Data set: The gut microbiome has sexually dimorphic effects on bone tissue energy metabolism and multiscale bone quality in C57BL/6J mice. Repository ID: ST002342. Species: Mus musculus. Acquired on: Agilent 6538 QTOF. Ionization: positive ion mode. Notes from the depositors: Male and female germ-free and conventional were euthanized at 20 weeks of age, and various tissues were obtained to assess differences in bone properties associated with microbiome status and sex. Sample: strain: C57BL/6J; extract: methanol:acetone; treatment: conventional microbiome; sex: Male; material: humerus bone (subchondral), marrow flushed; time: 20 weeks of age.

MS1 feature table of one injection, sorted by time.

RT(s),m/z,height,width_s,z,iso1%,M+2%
1462,204.058,2.0e3,26,-,-,-
1462,104.133,1.9e3,5,-,-,-
1463,298.965,4.1e3,16,-,-,-
1463,139.100,3.4e3,10,-,-,-
1463,106.955,2.0e3,7,-,-,-
1463,311.002,1.8e3,7,-,-,-
1466,162.996,5.8e3,33,-,-,-
1466,284.326,2.0e3,10,-,-,-
1466,490.861,1.4e3,15,-,-,-
1469,702.859,8.0e3,14,-,-,-
1470,404.905,2.5e3,8,-,-,-
1470,349.176,2.4e3,26,-,-,-
1472,291.116,2.0e3,14,-,-,-
1472,289.155,1.7e3,25,-,-,-
1474,217.103,7.9e3,19,-,-,-
1474,124.148,2.8e3,11,-,-,-
1474,746.881,1.6e3,11,-,-,-
1474,136.159,1.4e3,10,-,-,-
1477,252.965,1.8e3,20,-,-,-
1480,855.819,1.7e3,7,-,-,-
1483,139.100,2.6e3,18,-,-,-
1483,106.955,2.5e3,15,-,-,-
1483,268.257,1.7e3,12,-,-,-
1483,102.313,1.4e3,10,-,-,-
1483,102.334,1.2e3,8,-,-,-
1484,102.257,1.3e3,8,-,-,-
1485,102.222,1.6e3,8,-,-,-
1491,149.110,1.3e3,5,-,-,-
